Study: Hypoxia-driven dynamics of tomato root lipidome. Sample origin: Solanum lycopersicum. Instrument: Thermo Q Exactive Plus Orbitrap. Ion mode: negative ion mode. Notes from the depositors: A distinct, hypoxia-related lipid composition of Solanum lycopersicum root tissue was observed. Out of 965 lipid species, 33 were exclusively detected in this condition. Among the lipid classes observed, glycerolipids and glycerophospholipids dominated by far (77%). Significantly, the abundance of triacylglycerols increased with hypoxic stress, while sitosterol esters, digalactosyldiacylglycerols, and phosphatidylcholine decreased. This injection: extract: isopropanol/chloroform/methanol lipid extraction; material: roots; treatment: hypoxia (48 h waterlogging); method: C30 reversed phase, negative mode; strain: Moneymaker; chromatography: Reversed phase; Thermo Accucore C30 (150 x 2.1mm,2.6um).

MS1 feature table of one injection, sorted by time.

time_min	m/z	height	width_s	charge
8.83	342.8548	1.3e5	12	-
8.83	341.8571	8.3e4	13	-
8.83	333.8557	7.7e4	16	-
8.85	199.8503	2.4e5	29	-
8.85	201.8583	1.5e5	17	-
8.85	102.9304	1.0e5	22	-
8.85	113.0239	6.8e4	8	-
8.87	115.9226	7.5e4	17	-
8.89	259.9005	4.8e5	13	1
8.89	222.8777	4.2e5	13	-
8.89	114.9326	3.5e5	42	-
8.89	220.8769	3.1e5	12	-
8.89	131.9143	2.6e5	50	-
8.89	213.9101	1.7e5	38	-
8.89	218.8773	1.6e5	13	-
8.89	160.9344	1.5e5	13	-
8.89	162.8923	1.0e5	12	-
8.89	115.8784	1.0e5	12	-
8.89	101.9226	9.4e4	43	-
8.89	115.9150	9.3e4	15	-
8.89	187.8879	8.9e4	12	-
8.89	184.8889	8.1e4	12	-
8.91	156.9799	6.2e5	30	1
8.91	133.9223	6.0e5	15	-
8.91	146.9205	3.2e5	15	1
8.91	130.9277	2.8e5	20	-
8.91	219.8780	2.7e5	13	-
8.91	216.8790	2.7e5	12	-
8.91	118.9254	2.2e5	20	-
8.91	256.9061	1.9e5	14	-
8.91	224.8797	1.9e5	12	-
8.91	221.8782	1.8e5	13	-
8.91	248.9602	1.7e5	12	-
8.91	134.9205	1.5e5	20	-
8.91	190.8875	1.4e5	11	-
8.91	280.8982	1.2e5	12	-
8.91	118.9351	1.0e5	27	-
8.91	128.9272	9.6e4	5	-
8.91	188.8869	9.6e4	12	-
8.91	101.9399	9.6e4	42	-
8.91	210.9158	9.5e4	34	-
8.91	135.8935	8.7e4	13	-
8.91	158.9676	8.2e4	8	-
8.91	115.9159	7.6e4	7	-
8.91	160.8915	7.4e4	12	-
8.91	158.9096	7.1e4	6	-
8.91	159.8928	6.8e4	12	-
8.93	117.9177	4.2e5	15	-
8.93	136.8903	2.4e5	13	-
8.93	341.3060	1.2e5	11	1
8.93	336.8555	1.1e5	17	1
8.93	271.0160	1.0e5	12	-
8.93	334.8544	8.3e4	16	-
8.93	198.8636	7.6e4	14	-
8.95	607.4216	2.0e5	9	-
8.95	112.9804	1.1e5	21	-
8.95	260.8988	1.1e5	14	-
8.95	115.9601	8.6e4	14	-
8.97	114.9884	1.2e5	37	-
8.97	608.4249	8.8e4	8	1
8.98	706.4453	4.3e5	8	1
8.98	113.9875	4.2e5	20	-
9.00	113.0228	1.5e5	8	-
9.02	112.9800	1.5e5	9	-
9.02	112.9874	1.3e5	30	-
9.02	158.9681	8.0e4	12	-
9.03	156.9799	5.6e5	22	-
9.03	117.9176	2.8e5	5	-
9.05	517.3896	9.6e4	5	1
9.05	194.0814	7.5e4	145	-
9.07	112.9450	1.4e5	22	-
9.07	219.1749	6.8e4	4	-
9.09	145.0494	2.6e5	81	-
9.09	129.0180	7.6e4	314	-
9.09	134.0459	7.6e4	6	-
9.11	113.9875	4.6e5	9	-
9.11	158.9813	6.8e4	15	-
9.13	149.9357	4.3e5	7	-
9.13	117.9176	2.3e5	3	-
9.13	112.9802	1.4e5	6	-
9.13	158.9678	7.5e4	15	-
9.13	620.4248	1.1e5	16	-
9.13	261.9140	7.7e4	30	-
9.14	142.9278	3.5e5	5	-
9.14	113.0235	1.6e5	3	-
9.14	112.9802	1.3e5	9	-
9.16	796.5136	2.3e5	12	1
9.16	429.2943	7.0e4	10	1
9.17	113.9875	4.6e5	2	-
9.17	619.4214	3.1e5	12	-
9.17	117.9177	2.5e5	4	-
9.17	158.9896	1.1e5	45	-
9.23	791.4952	4.5e5	6	1
9.23	477.3948	2.8e5	16	1
9.23	113.0227	1.6e5	4	-
9.23	916.8852	1.3e5	10	-
9.24	918.8823	1.5e5	14	1
9.26	117.9177	2.4e5	8	-
9.26	922.8761	9.5e4	15	-
9.27	113.9875	4.2e5	6	-
9.27	112.9804	1.3e5	10	-
9.27	138.0184	1.2e5	110	-
9.27	158.9689	7.7e4	5	-
9.31	112.9801	1.4e5	8	-
9.31	113.9875	4.2e5	4	-
9.31	113.0226	1.5e5	3	-
9.33	803.1968	2.3e5	4	1
9.35	113.0232	1.4e5	3	-
9.35	248.9602	1.0e5	8	-
9.36	708.4612	8.2e4	14	-
9.36	146.9222	1.1e5	25	-
9.38	633.4372	1.0e5	8	1
9.42	638.4402	2.5e5	13	1
9.42	112.9804	1.0e5	9	-
9.52	113.0230	1.3e5	25	-
9.53	112.9801	9.2e4	19	-
9.53	113.0239	7.1e4	6	-
9.60	839.4980	6.1e5	6	1
9.60	109.0663	1.9e5	6	-
9.60	109.1778	1.1e5	8	-
9.62	100.9244	4.3e5	19	-
9.62	881.5028	2.6e5	10	-
9.62	158.9807	2.2e5	14	-
9.62	159.0389	2.2e5	16	-
9.62	145.9255	2.0e5	19	-
9.62	118.9350	2.0e5	17	-
9.62	637.4313	1.5e5	6	-
9.62	754.5470	1.5e5	16	-
9.62	756.5252	1.3e5	15	-
9.62	115.9593	1.3e5	18	-
9.62	697.4896	1.1e5	5	-
9.62	103.0386	1.1e5	185	-
9.62	558.4373	9.8e4	10	-
9.62	100.9446	9.4e4	18	-
9.62	144.9783	9.0e4	18	-
9.62	200.8839	9.0e4	16	-
9.62	193.9307	8.9e4	15	-
9.62	333.8561	8.8e4	10	-
9.62	309.1742	8.7e4	11	-
9.62	571.3496	8.6e4	10	-
9.62	203.8830	8.6e4	16	-
9.62	116.9677	8.3e4	16	-
9.62	197.9623	7.7e4	18	-
9.62	191.8829	7.7e4	14	-
9.62	178.9767	7.6e4	14	-
9.62	171.9459	7.6e4	18	-
9.62	304.8985	7.0e4	7	-
9.65	131.9143	3.1e5	23	-
9.65	218.8773	2.9e5	19	-
9.65	201.8582	2.2e5	19	-
9.65	156.8937	1.8e5	16	-
9.65	787.4986	1.6e5	8	-
9.65	115.9152	1.6e5	16	-
9.65	675.3562	1.4e5	8	-
9.65	235.9257	1.3e5	16	-
9.65	192.8896	1.2e5	17	-
9.65	262.9115	1.2e5	11	-
9.65	399.3479	1.0e5	16	-
9.65	639.4315	9.8e4	10	-
9.65	845.5089	8.5e4	11	-
9.65	411.3843	7.8e4	9	-
9.65	493.3298	7.6e4	14	-
9.65	307.9050	6.9e4	15	-
9.65	193.8786	6.7e4	14	-
9.68	114.9326	5.9e5	19	-
9.68	259.9005	4.7e5	18	-
9.68	216.8790	4.7e5	18	-
9.68	146.9205	3.8e5	19	-
9.68	221.8782	3.4e5	18	-
9.68	838.4328	3.2e5	6	1
9.68	162.8923	3.0e5	16	-
9.68	251.8851	2.9e5	13	-
9.68	741.4715	2.9e5	13	-
9.68	145.0494	2.6e5	43	-
9.68	742.4701	2.6e5	8	-
9.68	609.4361	2.3e5	10	-
9.68	160.8915	2.2e5	16	-
9.68	577.4837	1.8e5	11	1
9.68	188.8869	1.7e5	16	-
9.68	265.1478	1.6e5	11	-
9.68	115.9235	1.5e5	19	-
9.68	801.4823	1.3e5	10	1
9.68	699.3166	1.2e5	9	-
9.68	331.8286	1.1e5	11	-
9.68	196.8781	1.0e5	14	-
9.68	193.0373	8.7e4	16	-
9.68	594.3771	8.5e4	11	-
9.68	175.8651	8.0e4	13	-
9.68	184.6284	7.4e4	10	-
9.68	146.9378	7.3e4	17	-
9.68	194.8775	7.2e4	16	-
9.68	335.8559	7.1e4	27	-
9.68	328.9037	7.0e4	8	-
9.68	132.9274	6.9e4	16	-
9.68	192.8818	6.8e4	16	-
9.70	180.9722	5.5e5	11	-
9.70	220.8769	5.3e5	19	-
9.70	219.8781	5.1e5	19	-
9.70	130.9276	4.8e5	16	-
9.70	592.3984	4.1e5	11	1
